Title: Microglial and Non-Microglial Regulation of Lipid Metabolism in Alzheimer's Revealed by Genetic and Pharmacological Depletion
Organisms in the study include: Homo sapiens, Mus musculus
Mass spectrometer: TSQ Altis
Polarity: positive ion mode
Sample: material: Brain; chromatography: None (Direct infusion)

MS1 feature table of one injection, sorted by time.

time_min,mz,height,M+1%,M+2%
0.06,514.7,6.3e5,-,-
0.06,592.1,5.1e5,-,-
0.06,560.6,4.7e5,-,-
0.07,591.5,3.1e5,-,-
0.07,710.9,2.9e5,-,-
0.08,752.1,4.4e5,-,-
0.08,531.5,3.6e5,-,-
0.08,710.1,3.1e5,-,-
0.08,534.6,3.8e5,-,-
0.10,553.0,5.2e5,-,-
0.10,730.0,3.3e5,-,-
0.11,574.9,4.3e5,-,-
0.12,929.9,6.2e5,-,-
0.12,554.7,5.2e5,-,-
0.12,613.1,4.3e5,-,-
0.13,575.6,5.0e5,-,-
0.13,559.6,5.0e5,-,-
0.13,691.5,3.7e5,-,-
0.13,605.0,3.5e5,-,-
0.15,550.9,4.8e5,-,-
0.15,929.2,3.0e5,-,-
0.16,569.8,5.7e5,-,-
0.16,560.2,3.7e5,-,-
0.16,515.6,3.4e5,-,-
0.16,915.4,3.1e5,-,-
0.17,571.3,7.8e5,-,-
0.17,500.4,4.3e5,-,-
0.17,555.0,4.3e5,-,-
0.17,937.2,3.1e5,-,-
0.17,599.8,3.1e5,-,-
0.17,944.3,2.9e5,-,-
0.18,644.9,4.4e5,-,-
0.18,576.1,4.2e5,-,-
0.18,780.0,3.4e5,-,-
0.18,606.8,3.3e5,-,-
0.18,899.2,3.3e5,-,-
0.18,744.2,3.1e5,-,-
0.18,537.9,4.5e5,-,-
0.18,566.2,4.0e5,-,-
0.18,628.7,3.4e5,-,-
0.18,638.6,2.9e5,-,-
0.19,568.7,3.3e5,-,-
0.19,878.2,3.3e5,-,-
0.19,641.0,3.1e5,-,-
0.19,655.7,2.9e5,-,-
0.19,584.5,2.9e5,-,-
0.21,705.3,4.3e5,-,-
0.21,636.1,4.0e5,-,-
0.21,574.0,3.9e5,-,-
0.21,856.3,3.1e5,-,-
0.22,576.1,5.3e5,-,-
0.22,688.8,3.1e5,-,-
0.22,518.4,2.9e5,-,-
0.23,570.4,5.4e5,-,-
0.23,604.4,3.5e5,-,-
0.23,709.6,3.3e5,-,-
0.23,909.5,4.1e5,-,-
0.23,777.8,3.8e5,-,-
0.23,847.2,3.5e5,-,-
0.23,779.0,3.4e5,-,-
0.24,952.7,3.6e5,-,-
0.24,624.9,3.3e5,-,-
0.24,726.7,3.3e5,-,-
0.25,598.8,3.9e5,-,-
0.25,697.4,3.7e5,-,-
0.25,560.9,3.6e5,-,-
0.25,581.2,3.5e5,-,-
0.27,558.3,4.4e5,-,-
0.27,601.1,4.2e5,-,-
0.27,648.8,4.0e5,-,-
0.27,892.1,3.7e5,-,-
0.27,534.9,3.7e5,-,-
0.27,647.5,3.7e5,-,-
0.27,698.1,3.3e5,-,-
0.27,685.8,3.0e5,-,-
0.27,665.1,2.9e5,-,-
0.28,550.3,8.4e5,-,-
0.28,732.9,3.2e5,-,-
0.29,518.1,4.1e5,-,-
0.29,801.3,3.2e5,-,-
0.29,728.7,3.0e5,-,-
0.30,636.4,6.7e5,-,-
0.30,923.5,4.3e5,-,-
0.30,538.3,4.2e5,-,-
0.30,944.3,3.5e5,-,-
0.30,684.1,3.1e5,-,-
0.30,891.2,2.9e5,-,-
0.31,572.8,4.2e5,-,-
0.31,566.7,3.4e5,-,-
0.31,511.2,3.4e5,-,-
0.31,526.1,3.1e5,-,-
0.32,747.0,4.9e5,-,-
0.32,586.8,3.1e5,-,-
0.33,522.8,5.3e5,-,-
0.33,531.0,4.5e5,-,-
0.33,718.3,4.5e5,-,-
0.33,717.5,4.2e5,-,-
0.33,619.4,3.4e5,-,-
0.33,603.9,2.9e5,-,-
0.33,726.5,7.3e5,-,-
